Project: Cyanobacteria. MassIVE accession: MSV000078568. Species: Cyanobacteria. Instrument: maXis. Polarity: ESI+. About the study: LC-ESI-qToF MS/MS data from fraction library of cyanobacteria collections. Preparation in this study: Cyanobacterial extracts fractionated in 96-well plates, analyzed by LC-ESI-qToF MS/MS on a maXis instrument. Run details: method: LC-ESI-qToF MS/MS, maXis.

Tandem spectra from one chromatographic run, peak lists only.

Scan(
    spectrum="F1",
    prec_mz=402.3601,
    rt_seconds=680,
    x=[150.0916, 158.9634, 337.1344, 265.9628, 327.1998, 132.0800, 151.0980, 159.0369, 177.1173, 277.8346, 283.2655, 399.2058, 267.8643, 400.2961, 400.2483, 242.1767, 261.1288, 400.3279, 129.9859, 310.3128, 359.1899, 399.3089, 197.9758, 268.9696, 236.9586],
    int=[1000, 490, 477, 451, 372, 327, 327, 327, 320, 320, 307, 287, 281, 281, 274, 268, 261, 261, 255, 255, 255, 255, 248, 235, 229]
)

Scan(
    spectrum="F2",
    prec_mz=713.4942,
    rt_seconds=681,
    x=[711.4288, 226.9453, 271.0790, 283.2581, 646.4548, 647.4444, 158.9669, 341.2028, 610.3876, 625.3022, 265.1611, 494.5905, 301.1506, 308.9506, 576.5545, 384.1487, 303.1190, 540.4517, 709.4532, 643.5587, 694.4597, 200.1040, 219.1751, 359.2695, 576.9178, 277.1749, 313.2647, 500.5703, 688.3109, 395.1127, 485.3132, 129.9929, 362.9340, 711.6823, 495.5558, 524.8765],
    int=[1000, 485, 444, 426, 402, 402, 373, 349, 343, 325, 314, 314, 296, 290, 290, 284, 272, 272, 260, 249, 249, 243, 243, 243, 243, 237, 237, 237, 237, 231, 231, 225, 225, 225, 219, 219]
)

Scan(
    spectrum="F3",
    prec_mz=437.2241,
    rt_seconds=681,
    x=[320.8611, 434.2900, 435.2835, 322.1492, 312.3200, 419.2201, 393.3091, 434.2080, 434.7141, 308.9772, 435.3575, 184.8849, 340.1764, 435.1167, 252.8804, 389.2896, 435.1881],
    int=[1000, 726, 528, 443, 424, 424, 396, 396, 387, 377, 377, 368, 368, 340, 330, 330, 264]
)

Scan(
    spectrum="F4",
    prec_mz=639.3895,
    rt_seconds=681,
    x=[637.4369, 227.9595, 637.5276, 636.4187, 637.3715, 265.9592, 569.3143, 607.8701, 293.2581, 523.1247, 596.0196, 571.9878, 158.9659, 335.2828, 527.2477, 540.5187, 370.2252, 505.9301, 537.2801, 571.3022, 620.6005, 410.2624, 301.1872, 319.2730, 399.2159, 429.2293, 439.1487, 348.1475, 446.0319, 393.2104, 396.2194, 621.4783, 494.5662, 553.2944, 635.1268, 637.5919],
    int=[1000, 934, 922, 778, 756, 744, 722, 689, 678, 667, 667, 644, 555, 555, 522, 522, 511, 500, 500, 500, 489, 478, 467, 467, 467, 467, 467, 456, 456, 445, 445, 445, 433, 433, 433, 433]
)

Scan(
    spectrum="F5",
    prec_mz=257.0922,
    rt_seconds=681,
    x=[255.1166, 255.1565, 159.0863, 190.9041, 213.1379, 255.2183],
    int=[1000, 910, 839, 750, 661, 643]
)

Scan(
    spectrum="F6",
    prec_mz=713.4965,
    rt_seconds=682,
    x=[711.4318, 226.9489, 271.0822, 443.3501, 158.9609, 200.9486, 405.8321, 260.9798, 265.9671, 108.0825, 186.0870, 625.4338, 129.9903, 175.9557, 265.1534, 558.4605, 515.9077, 290.9146, 440.8561, 692.4180, 217.1371, 432.2238, 633.5629, 418.2542, 513.3317, 553.2616, 577.2307, 555.3748, 576.5137, 709.4570, 560.9984, 359.8675, 579.9211, 615.3019, 243.9473, 673.3370],
    int=[1000, 449, 280, 280, 276, 263, 259, 233, 229, 208, 208, 208, 203, 203, 203, 203, 199, 195, 195, 195, 191, 191, 191, 182, 182, 182, 182, 178, 178, 178, 174, 169, 169, 169, 165, 165]
)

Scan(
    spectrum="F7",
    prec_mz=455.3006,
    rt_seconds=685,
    x=[453.5148, 452.7500, 453.7485, 453.4657, 199.0526, 253.0165, 424.1442, 414.4510, 108.1317, 219.0302, 319.0668, 319.2838, 321.0281, 332.3374, 414.4955, 159.0449, 289.2090, 385.4336, 424.4928, 189.1166, 351.3867, 353.2700, 436.6658, 227.0720, 452.4499],
    int=[1000, 954, 872, 296, 240, 240, 230, 224, 219, 209, 209, 209, 204, 204, 204, 199, 199, 199, 199, 194, 189, 189, 189, 184, 173]
)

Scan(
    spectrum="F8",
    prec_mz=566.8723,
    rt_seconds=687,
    x=[363.0198, 227.0095, 431.0205, 159.0071, 522.7017, 563.5793, 295.0142, 530.6664, 563.5489, 537.4281, 520.7111, 456.9792, 530.4647, 262.3223, 266.0369, 520.4725, 160.0125, 231.1536, 552.6462, 562.5115, 208.9336, 408.3306, 499.3266, 562.6815, 263.3323, 400.2304, 432.0397, 533.9729, 563.5026, 287.2264, 565.3713],
    int=[1000, 943, 795, 569, 569, 528, 513, 431, 338, 328, 277, 267, 267, 241, 236, 236, 231, 231, 231, 231, 220, 215, 215, 210, 205, 205, 205, 205, 205, 200, 200]
)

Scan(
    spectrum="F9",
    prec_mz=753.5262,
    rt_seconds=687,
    x=[497.4357, 227.0103, 363.0216, 313.3513, 683.6042, 751.7040, 734.3062, 751.6483, 203.1424, 420.9924, 623.0590, 515.8872, 225.1408, 355.2480, 517.4889, 751.9949, 184.9340, 235.1105, 157.0278, 130.0214, 749.6552, 596.9222, 750.5383, 448.0242, 498.4552, 242.2320, 245.1746, 609.4365, 711.7849, 236.2931, 266.0200, 388.9504, 526.4290, 706.6537, 431.0268, 486.9549],
    int=[1000, 682, 536, 401, 375, 359, 323, 312, 297, 292, 286, 271, 260, 260, 255, 250, 245, 245, 234, 229, 229, 224, 224, 219, 219, 214, 214, 214, 214, 208, 208, 208, 208, 208, 203, 203]
)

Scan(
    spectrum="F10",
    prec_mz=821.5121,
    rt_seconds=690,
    x=[753.7365, 754.7418, 755.7502, 497.4361, 227.0082, 818.7839, 817.8198, 354.3482, 755.6473, 363.0208, 209.0976, 819.6879, 380.0230, 505.4968, 244.0041, 525.4819, 419.8537, 496.7191, 314.3563, 331.3645, 817.7124, 158.9969, 355.1279, 445.4285, 483.0974, 524.9550, 645.8853, 346.8682, 537.4373, 757.8411, 249.2869, 311.2057, 490.3958, 756.7088, 353.3581, 617.5811],
    int=[1000, 595, 456, 274, 107, 104, 93, 91, 88, 83, 82, 82, 80, 80, 78, 78, 75, 75, 74, 74, 74, 72, 72, 72, 72, 72, 72, 70, 70, 70, 69, 69, 69, 69, 67, 67]
)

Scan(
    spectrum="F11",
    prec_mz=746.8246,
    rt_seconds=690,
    x=[313.3506, 743.7438, 745.0089, 569.6577, 522.7318, 244.7353, 333.2986, 346.1272, 337.2237, 496.3998, 710.5958, 405.2234, 683.5953, 258.2696, 285.3135, 134.0132, 227.0137, 460.5347, 676.2928, 461.3893, 498.0731, 598.9859, 320.9510, 158.9994, 200.9102, 300.9645, 743.9003, 744.9593, 477.4094, 551.5565, 683.2468, 577.5197, 628.7358, 671.5185, 744.0090, 340.0917],
    int=[1000, 293, 259, 248, 244, 237, 218, 218, 199, 192, 192, 188, 188, 180, 180, 177, 173, 162, 162, 158, 158, 158, 154, 150, 150, 150, 147, 147, 143, 143, 143, 139, 139, 139, 139, 135]
)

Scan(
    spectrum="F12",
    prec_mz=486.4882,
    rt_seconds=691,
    x=[483.4632, 215.1445, 483.3834, 227.2631, 484.4689, 431.2144, 442.3962, 292.7375, 327.2899, 419.3316, 419.2501, 227.0069, 446.4160, 172.1172, 389.3075, 443.4115, 415.3142, 482.0565, 319.2238, 420.3226, 440.4517, 380.2766, 484.2922, 266.0328, 332.4123, 399.9555, 484.3949, 160.0099, 399.3825, 449.3436],
    int=[1000, 612, 602, 531, 531, 510, 490, 480, 480, 480, 470, 459, 459, 449, 449, 449, 439, 439, 418, 418, 398, 388, 388, 378, 378, 378, 378, 367, 367, 367]
)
